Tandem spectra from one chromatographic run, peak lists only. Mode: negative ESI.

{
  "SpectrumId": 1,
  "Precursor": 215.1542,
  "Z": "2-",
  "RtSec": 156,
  "msms": [[218.9277,38.9],[197.1190,19.2],[195.0052,25.7],[194.9870,100.0],[186.8965,58.1],[166.9919,51.7],[157.8627,23.0],[128.9953,40.7],[125.8727,89.9],[122.8932,77.2],[120.8917,18.8],[105.3884,19.1],[92.2466,16.8],[60.6356,27.7]]
}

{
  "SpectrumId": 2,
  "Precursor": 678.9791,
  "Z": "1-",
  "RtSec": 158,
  "msms": [[452.1510,16.7],[328.2796,15.4],[277.8172,17.9],[166.9916,100.0],[66.9001,15.6],[62.0743,15.8]]
}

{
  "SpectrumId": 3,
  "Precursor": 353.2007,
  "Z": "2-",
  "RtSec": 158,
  "msms": [[353.2001,100.0],[308.8115,5.4],[241.5115,4.9],[216.5095,10.2],[216.4850,12.7],[199.9756,4.9],[96.9591,28.0],[60.7402,7.2],[57.9826,4.8],[52.2573,4.4],[51.4252,4.2]]
}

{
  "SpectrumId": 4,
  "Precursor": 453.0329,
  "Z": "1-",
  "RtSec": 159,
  "msms": [[453.0352,100.0],[213.0139,42.5],[143.0100,14.7],[55.0540,11.6]]
}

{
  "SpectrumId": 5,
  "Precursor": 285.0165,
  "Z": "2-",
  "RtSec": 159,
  "msms": [[264.9901,27.1],[257.0214,100.0],[244.9829,18.7],[217.4340,34.4],[216.9884,21.6],[178.9917,9.8],[161.8526,8.1],[103.5854,10.9],[65.9854,9.0],[60.6888,16.7]]
}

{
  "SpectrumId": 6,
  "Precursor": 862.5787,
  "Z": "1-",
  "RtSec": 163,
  "msms": [[732.8155,55.1],[636.7084,61.0],[429.2324,52.2],[408.3073,57.6],[397.2215,56.7],[292.3433,62.5],[213.0149,79.7],[74.0103,61.1],[60.9890,53.2],[60.9857,100.0]]
}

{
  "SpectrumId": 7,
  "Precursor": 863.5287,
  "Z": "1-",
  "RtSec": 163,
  "msms": [[852.7953,46.1],[481.3661,43.2],[439.5281,39.5],[213.0142,100.0],[171.9968,48.2],[94.0884,44.9],[80.9190,35.0],[60.9871,86.5]]
}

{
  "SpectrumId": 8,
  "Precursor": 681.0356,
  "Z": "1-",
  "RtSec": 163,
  "msms": [[681.0318,36.4],[597.4490,13.7],[452.0374,15.0],[450.5486,18.5],[254.2933,15.2],[215.1034,100.0],[213.0159,16.0],[210.7954,15.3],[62.0020,14.1],[60.9033,26.6]]
}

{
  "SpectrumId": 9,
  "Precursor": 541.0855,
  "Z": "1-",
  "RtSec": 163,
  "msms": [[497.0965,77.8],[395.0042,12.6],[302.2305,18.0],[215.1830,12.0],[215.0881,100.0],[213.0135,44.5],[70.8955,11.9],[60.9033,14.5],[60.9004,15.6],[53.9851,10.3]]
}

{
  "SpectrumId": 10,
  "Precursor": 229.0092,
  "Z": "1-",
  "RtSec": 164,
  "msms": [[229.0092,100.0]]
}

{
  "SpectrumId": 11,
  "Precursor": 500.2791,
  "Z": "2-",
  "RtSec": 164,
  "msms": [[303.2336,100.0],[245.3768,20.0],[215.3003,90.9],[215.2743,53.9],[132.2128,19.9],[120.8216,19.3],[110.8190,19.1],[96.1835,18.2],[60.8633,34.2]]
}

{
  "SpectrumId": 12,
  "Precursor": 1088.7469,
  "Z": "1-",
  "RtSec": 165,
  "msms": [[921.8674,23.6],[508.3452,22.8],[436.9147,21.2],[405.6505,22.4],[256.2019,26.5],[251.0206,17.8],[214.9261,76.7],[214.8997,100.0],[197.1286,57.2],[155.0827,29.2],[133.9551,20.9],[86.0216,23.3]]
}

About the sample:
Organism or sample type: Mus musculus
Acquired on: Thermo Q Exactive HF-X Orbitrap
Preparation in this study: Flash-frozen liver crushed, extracted with water/methanol/MTBE with EquiSplash internal standard, reconstituted in IPA; RP C18 BEH LC, positive/negative switching, top 5 DDA on Q Exactive.
Genotype: wild type
Method: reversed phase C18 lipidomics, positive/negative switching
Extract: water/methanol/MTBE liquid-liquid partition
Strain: C57BL/6J
Material: liver
Title: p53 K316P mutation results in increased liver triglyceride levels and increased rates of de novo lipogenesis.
